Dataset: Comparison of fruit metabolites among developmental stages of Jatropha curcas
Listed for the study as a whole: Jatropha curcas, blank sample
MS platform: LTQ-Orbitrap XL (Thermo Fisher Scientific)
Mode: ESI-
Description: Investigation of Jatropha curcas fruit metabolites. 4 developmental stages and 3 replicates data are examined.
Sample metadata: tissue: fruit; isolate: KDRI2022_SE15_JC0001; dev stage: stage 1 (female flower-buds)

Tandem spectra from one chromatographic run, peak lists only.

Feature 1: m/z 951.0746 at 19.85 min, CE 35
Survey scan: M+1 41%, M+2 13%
- STRONG (15-100%): 932.833

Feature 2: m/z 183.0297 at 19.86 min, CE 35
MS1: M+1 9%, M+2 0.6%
- STRONG (15-100%): 168.043	123.983

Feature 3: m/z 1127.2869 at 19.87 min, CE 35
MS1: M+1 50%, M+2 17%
- STRONG (15-100%): 1108.700	1083.292	1065.223	1048.622	1006.788	977.048	972.850	952.610	842.848	838.886

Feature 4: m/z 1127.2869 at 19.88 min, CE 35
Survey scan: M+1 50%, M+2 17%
- STRONG (15-100%): 1110.998	1109.922	1099.943	1009.946	973.681	972.431	935.420	673.864	615.110	564.236

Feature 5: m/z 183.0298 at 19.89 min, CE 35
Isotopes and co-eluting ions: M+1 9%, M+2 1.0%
- STRONG (15-100%): 167.954	123.974

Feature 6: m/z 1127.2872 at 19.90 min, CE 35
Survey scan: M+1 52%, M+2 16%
- STRONG (15-100%): 1108.598
- WEAK (0-15%): 973.127

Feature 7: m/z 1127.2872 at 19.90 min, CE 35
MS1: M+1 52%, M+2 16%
- STRONG (15-100%): 1110.611	1109.663	1084.295	1053.973	1009.824	935.958	735.964
- WEAK (0-15%): 982.969

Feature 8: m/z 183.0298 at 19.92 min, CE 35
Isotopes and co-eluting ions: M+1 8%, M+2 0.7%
- STRONG (15-100%): 168.009	123.995

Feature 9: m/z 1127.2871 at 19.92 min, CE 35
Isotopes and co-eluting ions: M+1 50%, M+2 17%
- STRONG (15-100%): 1108.904
- WEAK (0-15%): 1107.327	1082.478	1052.568	1036.872	952.756	934.476	932.913	909.077	906.020

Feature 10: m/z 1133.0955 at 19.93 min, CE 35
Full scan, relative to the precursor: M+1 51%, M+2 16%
- STRONG (15-100%): 1114.716	950.856	948.743	932.902	930.812
- WEAK (0-15%): 962.742	950.157	944.914	932.292	912.806

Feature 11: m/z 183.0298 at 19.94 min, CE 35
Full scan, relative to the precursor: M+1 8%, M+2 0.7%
- STRONG (15-100%): 167.914	123.961

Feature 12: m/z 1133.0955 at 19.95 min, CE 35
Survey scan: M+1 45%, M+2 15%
- STRONG (15-100%): 1114.719	950.972	948.776	932.848	930.837
- WEAK (0-15%): 962.778	950.256	944.800	912.785

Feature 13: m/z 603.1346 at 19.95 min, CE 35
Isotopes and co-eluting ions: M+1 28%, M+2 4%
- STRONG (15-100%): 465.076	451.041	315.140	305.095
- WEAK (0-15%): 477.013	297.165	269.089

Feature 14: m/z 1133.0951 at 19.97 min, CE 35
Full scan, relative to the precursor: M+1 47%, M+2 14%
- STRONG (15-100%): 1114.720	950.850	948.776	932.878	930.782
- WEAK (0-15%): 950.158	945.007	932.203	912.770

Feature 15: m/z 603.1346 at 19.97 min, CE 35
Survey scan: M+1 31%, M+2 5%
- STRONG (15-100%): 465.062	451.020	315.122	305.107
- WEAK (0-15%): 477.124	269.044

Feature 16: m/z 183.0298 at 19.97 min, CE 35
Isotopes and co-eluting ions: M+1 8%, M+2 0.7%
- STRONG (15-100%): 167.925	124.000

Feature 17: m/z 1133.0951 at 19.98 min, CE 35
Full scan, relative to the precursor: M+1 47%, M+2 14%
- STRONG (15-100%): 1115.646	951.931	949.849	933.870	933.082	931.910
- WEAK (0-15%): 950.948	949.009	931.030	913.912

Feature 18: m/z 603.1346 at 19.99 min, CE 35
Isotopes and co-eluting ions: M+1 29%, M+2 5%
- STRONG (15-100%): 465.069	451.002	315.102	305.116
- WEAK (0-15%): 477.148	297.195	269.123

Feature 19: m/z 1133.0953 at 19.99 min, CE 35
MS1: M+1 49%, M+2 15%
- STRONG (15-100%): 1114.698	951.018	948.736	932.841	930.814	912.835
- WEAK (0-15%): 1114.047	962.857	950.309	945.017

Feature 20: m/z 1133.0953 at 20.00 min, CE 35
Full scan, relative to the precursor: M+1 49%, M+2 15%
- STRONG (15-100%): 1115.732	951.878	949.828	933.900	931.868
- WEAK (0-15%): 950.901	948.745	933.010	931.083	913.859

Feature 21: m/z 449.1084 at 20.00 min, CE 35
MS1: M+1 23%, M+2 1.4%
- STRONG (15-100%): 328.987
- WEAK (0-15%): 431.031	358.999	287.140	167.059

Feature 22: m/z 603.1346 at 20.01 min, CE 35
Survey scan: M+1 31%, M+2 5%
- STRONG (15-100%): 465.085	451.064	315.076	305.150
- WEAK (0-15%): 477.107	297.161	269.178

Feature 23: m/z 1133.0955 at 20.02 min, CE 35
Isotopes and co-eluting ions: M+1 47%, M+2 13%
- STRONG (15-100%): 1114.717	950.911	948.795	932.808	930.814
- WEAK (0-15%): 962.909	950.293	944.828	912.777

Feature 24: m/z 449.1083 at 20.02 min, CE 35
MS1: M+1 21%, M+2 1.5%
- STRONG (15-100%): 329.080
- WEAK (0-15%): 431.120	359.117	287.109	167.070

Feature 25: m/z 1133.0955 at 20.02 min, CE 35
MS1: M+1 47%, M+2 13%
- STRONG (15-100%): 1115.695	951.952	949.855	933.898	931.860
- WEAK (0-15%): 951.040	948.916	932.974	930.910	913.884

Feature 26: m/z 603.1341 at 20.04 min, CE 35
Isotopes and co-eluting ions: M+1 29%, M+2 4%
- STRONG (15-100%): 465.062	451.055	315.061	305.057
- WEAK (0-15%): 477.164	269.124

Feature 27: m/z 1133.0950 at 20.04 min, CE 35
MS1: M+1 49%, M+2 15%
- STRONG (15-100%): 1114.707	950.856	948.743	932.947	930.782	912.789
- WEAK (0-15%): 962.760	950.163	944.954	932.344

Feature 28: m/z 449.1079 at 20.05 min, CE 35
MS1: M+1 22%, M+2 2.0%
- STRONG (15-100%): 359.098	329.036
- WEAK (0-15%): 431.056	287.161	167.065

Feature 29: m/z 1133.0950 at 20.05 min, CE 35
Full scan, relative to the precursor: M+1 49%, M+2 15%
- STRONG (15-100%): 1115.669	951.878	949.814	933.940	931.822
- WEAK (0-15%): 950.962	948.908	933.000	930.874	913.839

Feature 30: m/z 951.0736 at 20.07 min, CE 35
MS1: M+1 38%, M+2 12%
- STRONG (15-100%): 932.803

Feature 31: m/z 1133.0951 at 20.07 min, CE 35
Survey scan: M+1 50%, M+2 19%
- STRONG (15-100%): 1114.636	950.872	948.825	932.911	930.870
- WEAK (0-15%): 950.153	944.866	932.275	930.255	912.880

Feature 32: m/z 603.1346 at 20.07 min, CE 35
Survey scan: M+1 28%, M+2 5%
- STRONG (15-100%): 465.168	451.022	315.086	305.106
- WEAK (0-15%): 477.116	297.095	269.053

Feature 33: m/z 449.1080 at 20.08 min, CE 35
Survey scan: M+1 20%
- STRONG (15-100%): 358.997	328.996
- WEAK (0-15%): 431.061	287.188	167.041

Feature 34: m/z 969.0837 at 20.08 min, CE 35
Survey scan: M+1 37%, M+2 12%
- STRONG (15-100%): 950.706	924.870	907.046	894.909	633.051	301.031
- WEAK (0-15%): 880.828	876.740	852.826	755.015

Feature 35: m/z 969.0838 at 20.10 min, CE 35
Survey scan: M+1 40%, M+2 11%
- STRONG (15-100%): 950.723	932.790	925.174	924.564	906.878	894.801	817.457
- WEAK (0-15%): 881.082	301.135	291.113

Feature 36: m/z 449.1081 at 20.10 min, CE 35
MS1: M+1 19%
- STRONG (15-100%): 329.008
- WEAK (0-15%): 431.052	358.985	287.171	167.105

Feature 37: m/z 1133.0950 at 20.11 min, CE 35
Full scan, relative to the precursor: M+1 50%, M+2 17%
- STRONG (15-100%): 1114.717	950.898	948.738	932.992	930.785
- WEAK (0-15%): 962.729	950.186	944.890	932.296	912.819

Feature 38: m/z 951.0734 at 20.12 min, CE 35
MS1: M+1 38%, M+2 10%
- STRONG (15-100%): 932.853

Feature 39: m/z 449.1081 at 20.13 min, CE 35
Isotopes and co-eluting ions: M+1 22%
- STRONG (15-100%): 359.018	328.993
- WEAK (0-15%): 431.051	287.171	167.068

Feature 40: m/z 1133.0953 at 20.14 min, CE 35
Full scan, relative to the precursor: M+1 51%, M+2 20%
- STRONG (15-100%): 1114.682	950.885	948.768	932.867	930.822
- WEAK (0-15%): 950.234	944.921	932.260	912.813

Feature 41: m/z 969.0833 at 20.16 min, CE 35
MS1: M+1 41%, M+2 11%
- STRONG (15-100%): 950.876	932.998	924.584	906.963	649.245	301.038
- WEAK (0-15%): 906.127	880.898	843.337	667.208

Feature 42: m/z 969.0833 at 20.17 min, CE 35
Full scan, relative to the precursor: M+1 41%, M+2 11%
- STRONG (15-100%): 951.675	926.134	925.239	907.915	632.946
- WEAK (0-15%): 920.028	916.187	880.830	837.127	755.224

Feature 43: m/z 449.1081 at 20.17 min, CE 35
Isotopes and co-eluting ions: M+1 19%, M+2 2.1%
- STRONG (15-100%): 329.029
- WEAK (0-15%): 431.043	359.078	287.127	167.089

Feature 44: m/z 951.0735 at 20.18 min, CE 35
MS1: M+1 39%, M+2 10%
- STRONG (15-100%): 932.840

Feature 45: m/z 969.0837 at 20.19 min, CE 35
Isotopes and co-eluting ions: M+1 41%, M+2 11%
- STRONG (15-100%): 951.067	950.399	924.710	906.847
- WEAK (0-15%): 914.711	880.796	816.972	711.028	633.194	300.976

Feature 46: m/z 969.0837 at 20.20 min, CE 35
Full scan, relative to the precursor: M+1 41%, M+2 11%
- STRONG (15-100%): 952.006	951.099	926.132
- WEAK (0-15%): 908.103	902.723	896.277	894.523	741.601	652.163	636.114

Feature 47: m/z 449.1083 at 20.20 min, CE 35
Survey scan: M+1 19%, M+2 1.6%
- STRONG (15-100%): 329.082
- WEAK (0-15%): 431.095	359.098	287.176	167.047

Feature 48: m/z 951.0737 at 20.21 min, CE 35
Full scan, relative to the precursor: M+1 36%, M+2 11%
- STRONG (15-100%): 932.842

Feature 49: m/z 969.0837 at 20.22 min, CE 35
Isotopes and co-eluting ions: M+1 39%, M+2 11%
- STRONG (15-100%): 950.702	932.794	924.738	906.690	817.160
- WEAK (0-15%): 915.257	909.494	894.800	888.820	634.941

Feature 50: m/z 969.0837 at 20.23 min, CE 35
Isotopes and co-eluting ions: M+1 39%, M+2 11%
- STRONG (15-100%): 953.433	951.819	950.511	933.951	925.827	909.626	818.022	811.268	766.030	524.734

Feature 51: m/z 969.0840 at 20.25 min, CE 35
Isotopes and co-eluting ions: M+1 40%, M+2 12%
- STRONG (15-100%): 950.823	924.978	907.092
- WEAK (0-15%): 952.276	933.151	844.851	817.052	772.891	728.734	649.103

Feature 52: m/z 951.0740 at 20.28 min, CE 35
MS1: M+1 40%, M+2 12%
- STRONG (15-100%): 932.770
- WEAK (0-15%): 301.003

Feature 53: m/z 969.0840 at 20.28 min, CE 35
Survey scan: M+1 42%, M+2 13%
- STRONG (15-100%): 950.814
- WEAK (0-15%): 937.493	929.148	924.793	914.907	908.934	907.140	817.254	649.130	452.983

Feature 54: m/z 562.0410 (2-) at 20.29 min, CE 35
- STRONG (15-100%): 545.132	539.964	502.982	480.968	473.197	459.217	455.152	443.100	383.214	353.102

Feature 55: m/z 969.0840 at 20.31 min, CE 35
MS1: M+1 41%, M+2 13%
- STRONG (15-100%): 950.628	907.086
- WEAK (0-15%): 924.800	924.057	909.426	906.453	904.632	816.861	806.965	634.893

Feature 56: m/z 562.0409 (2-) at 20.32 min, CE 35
- STRONG (15-100%): 552.892	543.994	539.996	503.036	488.840	481.108	473.055	458.953	443.176	353.065

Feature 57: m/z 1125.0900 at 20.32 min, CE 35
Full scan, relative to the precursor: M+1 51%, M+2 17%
- STRONG (15-100%): 1106.755	1080.821	988.887	932.911	907.663	906.800	904.824	820.754	734.912	453.206

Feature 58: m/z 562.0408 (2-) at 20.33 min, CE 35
- STRONG (15-100%): 553.073	543.710	539.999	503.166	480.865	473.169	459.170	443.111	383.128	353.174

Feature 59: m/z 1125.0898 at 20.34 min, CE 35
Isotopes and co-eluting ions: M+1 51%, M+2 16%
- STRONG (15-100%): 1106.713	1080.768	1064.872	972.960	932.738	906.888
- WEAK (0-15%): 1052.964	1020.801	962.969	944.830

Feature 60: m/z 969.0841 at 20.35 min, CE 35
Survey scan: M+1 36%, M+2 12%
- STRONG (15-100%): 950.751	910.456	906.634
- WEAK (0-15%): 932.713	925.076	900.554	866.143	816.868	668.145	635.035

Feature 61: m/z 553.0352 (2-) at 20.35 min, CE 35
- STRONG (15-100%): 543.962	539.013	516.056	493.960	484.988	479.990	472.084	465.961	463.044	458.139

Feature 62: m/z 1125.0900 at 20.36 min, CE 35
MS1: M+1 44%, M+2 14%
- STRONG (15-100%): 1106.784	1080.519	972.904	948.831	932.723	906.953
- WEAK (0-15%): 1078.648	1046.723	944.928	876.950

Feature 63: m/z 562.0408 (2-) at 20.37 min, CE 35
- STRONG (15-100%): 553.027	540.184	503.063	481.040	472.802	466.037	459.047	443.199	383.173	353.113

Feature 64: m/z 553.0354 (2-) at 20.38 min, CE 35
- STRONG (15-100%): 543.942	538.981	516.054	493.961	484.907	480.027	472.019	466.025	463.083	458.065

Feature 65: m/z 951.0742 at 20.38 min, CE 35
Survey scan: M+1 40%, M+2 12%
- STRONG (15-100%): 932.826

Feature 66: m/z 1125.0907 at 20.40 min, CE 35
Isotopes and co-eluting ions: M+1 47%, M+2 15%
- STRONG (15-100%): 1106.849	1080.743	944.889	906.881
- WEAK (0-15%): 1106.169	988.745	972.454	954.700	905.162	797.138

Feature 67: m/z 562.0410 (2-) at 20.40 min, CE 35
- STRONG (15-100%): 552.974	544.179	502.890	481.049	473.184	471.960	459.084	445.113	443.125	383.156

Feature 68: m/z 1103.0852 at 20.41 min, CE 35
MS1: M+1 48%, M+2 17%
- STRONG (15-100%): 950.816	932.846

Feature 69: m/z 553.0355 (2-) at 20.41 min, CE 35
- STRONG (15-100%): 543.911	538.972	516.000	493.986	484.969	480.069	472.060	466.104	463.089	458.094

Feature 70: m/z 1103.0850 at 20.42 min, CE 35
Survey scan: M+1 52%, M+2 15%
- STRONG (15-100%): 950.799	932.918

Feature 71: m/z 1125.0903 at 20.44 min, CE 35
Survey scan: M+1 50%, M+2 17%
- STRONG (15-100%): 1106.277	1080.833	1006.814	972.829	949.118	932.774	918.794	906.916
- WEAK (0-15%): 988.895	971.090

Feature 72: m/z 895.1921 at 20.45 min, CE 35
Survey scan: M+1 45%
- STRONG (15-100%): 447.176
- WEAK (0-15%): 821.607	357.097	327.143

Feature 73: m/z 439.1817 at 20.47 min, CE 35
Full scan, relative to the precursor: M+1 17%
- STRONG (15-100%): 392.935

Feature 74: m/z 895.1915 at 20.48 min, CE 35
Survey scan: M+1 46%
- STRONG (15-100%): 447.131	357.167
- WEAK (0-15%): 327.204

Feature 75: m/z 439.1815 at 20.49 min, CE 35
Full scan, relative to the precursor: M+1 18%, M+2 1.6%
- STRONG (15-100%): 392.975

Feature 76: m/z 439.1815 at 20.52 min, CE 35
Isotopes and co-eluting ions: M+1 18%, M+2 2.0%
- STRONG (15-100%): 392.969

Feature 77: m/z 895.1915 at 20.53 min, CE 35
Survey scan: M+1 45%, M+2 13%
- STRONG (15-100%): 447.087	327.025
- WEAK (0-15%): 357.129

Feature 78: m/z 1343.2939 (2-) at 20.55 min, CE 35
- STRONG (15-100%): 1326.494	1100.136

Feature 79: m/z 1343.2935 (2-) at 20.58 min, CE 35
- STRONG (15-100%): 1320.194

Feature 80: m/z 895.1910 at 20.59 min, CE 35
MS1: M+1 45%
- STRONG (15-100%): 447.146	357.102
- WEAK (0-15%): 804.150	327.299	296.799

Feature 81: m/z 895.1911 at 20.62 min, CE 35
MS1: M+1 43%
- STRONG (15-100%): 447.033
- WEAK (0-15%): 357.127	327.152

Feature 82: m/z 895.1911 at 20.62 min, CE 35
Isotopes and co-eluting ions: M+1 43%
- STRONG (15-100%): 448.152	447.095
- WEAK (0-15%): 877.208	743.814	711.582	358.089	357.137	327.141

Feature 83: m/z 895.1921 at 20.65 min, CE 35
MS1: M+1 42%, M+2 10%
- STRONG (15-100%): 447.036	357.013	327.067

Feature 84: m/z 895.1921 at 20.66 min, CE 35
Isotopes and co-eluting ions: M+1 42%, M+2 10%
- STRONG (15-100%): 878.824	448.088	447.154	369.199	328.045	327.214
- WEAK (0-15%): 887.344	833.072	806.154	614.205

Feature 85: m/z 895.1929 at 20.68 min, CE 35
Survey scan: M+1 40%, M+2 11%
- STRONG (15-100%): 447.152
- WEAK (0-15%): 357.116	327.025

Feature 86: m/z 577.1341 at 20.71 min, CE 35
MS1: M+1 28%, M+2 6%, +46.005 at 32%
- STRONG (15-100%): 451.038	425.065	407.126	289.111
- WEAK (0-15%): 559.166	299.069	287.130

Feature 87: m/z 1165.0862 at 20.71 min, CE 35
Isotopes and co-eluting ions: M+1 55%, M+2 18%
- STRONG (15-100%): 1146.583	1145.431	1102.746	1084.307	1058.870	1051.798	950.921	948.865	931.168	448.988

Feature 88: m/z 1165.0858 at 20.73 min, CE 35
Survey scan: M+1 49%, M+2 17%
- STRONG (15-100%): 1107.511	1102.594	1070.781	1058.649	950.787	949.801	948.727	930.647	724.069	709.912

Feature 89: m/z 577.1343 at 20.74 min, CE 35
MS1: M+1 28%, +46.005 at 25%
- STRONG (15-100%): 451.042	425.024	407.097	289.106
- WEAK (0-15%): 559.016	299.070	287.114

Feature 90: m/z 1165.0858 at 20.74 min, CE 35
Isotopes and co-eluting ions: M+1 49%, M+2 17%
- STRONG (15-100%): 1147.177	1146.244	1128.670	1121.066	1103.796	1102.709	1071.398	949.681	948.749	932.227

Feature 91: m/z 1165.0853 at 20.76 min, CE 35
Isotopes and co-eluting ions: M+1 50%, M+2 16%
- STRONG (15-100%): 1146.616	1102.813	1088.936	1076.761	1038.291	948.731	932.763	912.879	861.383	735.541

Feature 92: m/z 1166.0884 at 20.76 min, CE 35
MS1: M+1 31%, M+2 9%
- STRONG (15-100%): 1147.891	1146.793	1129.760	1120.644	1103.721	1102.579	1089.686	949.953	948.845	931.849

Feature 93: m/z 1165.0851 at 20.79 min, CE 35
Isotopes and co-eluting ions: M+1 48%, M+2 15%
- STRONG (15-100%): 1146.913	1146.197	1142.615	1127.707	1102.452	949.022	868.339	711.066	709.879	706.319

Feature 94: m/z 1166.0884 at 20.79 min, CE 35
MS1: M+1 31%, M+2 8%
- STRONG (15-100%): 1147.002	1146.017	1128.744	1103.701	1102.570	948.742
- WEAK (0-15%): 1120.540	1070.580	1039.132	949.752

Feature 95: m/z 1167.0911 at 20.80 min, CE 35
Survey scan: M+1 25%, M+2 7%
- STRONG (15-100%): 1149.066	1144.410	1136.573	1135.054	1122.516	1104.815	1075.987	996.847	927.190	634.975

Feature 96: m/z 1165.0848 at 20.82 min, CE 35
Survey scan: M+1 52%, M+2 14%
- STRONG (15-100%): 1146.765	1142.546	1102.674	1058.940	948.813	930.667	874.829	780.890	573.328	558.388

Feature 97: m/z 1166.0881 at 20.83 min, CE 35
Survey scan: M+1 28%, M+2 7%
- STRONG (15-100%): 1147.407	1142.950	1129.232	1103.538	1102.599	949.967	948.629
- WEAK (0-15%): 1077.901	1071.183	993.923

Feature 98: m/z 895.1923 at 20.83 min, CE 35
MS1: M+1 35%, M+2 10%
- STRONG (15-100%): 447.015	327.073
- WEAK (0-15%): 357.068

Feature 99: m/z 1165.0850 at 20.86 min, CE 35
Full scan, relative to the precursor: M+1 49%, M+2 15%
- STRONG (15-100%): 1146.412	1142.607	1103.424	1084.766	1070.617	1036.728	948.945	948.279	843.195	470.011

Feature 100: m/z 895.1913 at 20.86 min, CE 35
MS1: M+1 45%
- STRONG (15-100%): 447.067	327.109
- WEAK (0-15%): 357.152

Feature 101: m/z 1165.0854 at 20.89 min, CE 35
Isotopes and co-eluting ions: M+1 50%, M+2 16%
- STRONG (15-100%): 1146.908	1142.806	1128.367	1102.884	1088.184	950.009	949.021	750.837	623.144	589.026

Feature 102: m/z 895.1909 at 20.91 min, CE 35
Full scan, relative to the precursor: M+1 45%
- STRONG (15-100%): 447.023	327.112
- WEAK (0-15%): 357.101

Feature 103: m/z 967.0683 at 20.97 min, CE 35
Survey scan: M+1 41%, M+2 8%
- STRONG (15-100%): 948.752	934.840	933.846	301.014
- WEAK (0-15%): 922.699	904.942	633.130	629.021	405.984	303.147

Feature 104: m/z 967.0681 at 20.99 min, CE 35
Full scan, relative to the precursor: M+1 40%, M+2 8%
- STRONG (15-100%): 948.903	934.882	934.219	301.093
- WEAK (0-15%): 948.293	933.237	930.568	904.870	886.977	301.933

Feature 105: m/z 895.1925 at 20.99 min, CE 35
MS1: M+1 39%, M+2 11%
- STRONG (15-100%): 447.034	327.114
- WEAK (0-15%): 357.064

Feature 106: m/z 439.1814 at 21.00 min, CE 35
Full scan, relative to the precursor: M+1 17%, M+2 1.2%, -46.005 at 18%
- STRONG (15-100%): 393.086

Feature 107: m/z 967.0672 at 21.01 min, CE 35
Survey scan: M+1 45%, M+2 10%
- STRONG (15-100%): 948.677	934.949	933.917	300.969
- WEAK (0-15%): 904.910	665.029	615.045	446.020	302.079

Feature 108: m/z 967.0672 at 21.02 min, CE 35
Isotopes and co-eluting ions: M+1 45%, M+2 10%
- STRONG (15-100%): 949.798	948.820	935.931	934.945	934.317	302.080	301.004
- WEAK (0-15%): 905.813	629.016	600.955

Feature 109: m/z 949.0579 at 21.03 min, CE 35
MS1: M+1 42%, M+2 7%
- STRONG (15-100%): 930.811	912.777
- WEAK (0-15%): 930.197	902.874	299.060

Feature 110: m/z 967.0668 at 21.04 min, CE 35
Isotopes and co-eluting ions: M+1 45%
- STRONG (15-100%): 948.959	934.919	301.091
- WEAK (0-15%): 948.305	933.780	916.983	904.950	877.155	407.198	302.122

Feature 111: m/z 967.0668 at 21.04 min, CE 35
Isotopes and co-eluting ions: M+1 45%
- STRONG (15-100%): 949.759	948.757	935.912	934.845	301.061
- WEAK (0-15%): 924.145	906.057	629.053	600.906	302.060

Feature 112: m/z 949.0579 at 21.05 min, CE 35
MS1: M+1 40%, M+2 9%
- STRONG (15-100%): 930.765	912.855
- WEAK (0-15%): 912.147	902.559	884.831	299.000

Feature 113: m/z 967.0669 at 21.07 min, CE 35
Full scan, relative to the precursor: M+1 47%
- STRONG (15-100%): 948.834	934.890	933.918	301.030
- WEAK (0-15%): 904.866	628.868	289.053

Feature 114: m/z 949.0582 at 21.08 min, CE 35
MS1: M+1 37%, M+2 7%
- STRONG (15-100%): 930.842	912.827
- WEAK (0-15%): 930.139	902.819	299.018

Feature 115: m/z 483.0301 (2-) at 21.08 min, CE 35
- STRONG (15-100%): 447.100
- WEAK (0-15%): 465.007

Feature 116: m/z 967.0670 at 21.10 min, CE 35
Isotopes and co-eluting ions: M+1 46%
- STRONG (15-100%): 934.969	934.045	300.934
- WEAK (0-15%): 948.903	933.307	302.963	301.966

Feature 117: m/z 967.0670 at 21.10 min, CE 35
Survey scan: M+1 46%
- STRONG (15-100%): 935.930	934.966	301.051
- WEAK (0-15%): 949.867	948.812	934.178	302.020

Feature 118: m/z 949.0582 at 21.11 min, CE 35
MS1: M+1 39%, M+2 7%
- STRONG (15-100%): 930.916	912.834
- WEAK (0-15%): 930.277	902.897	884.895	298.963
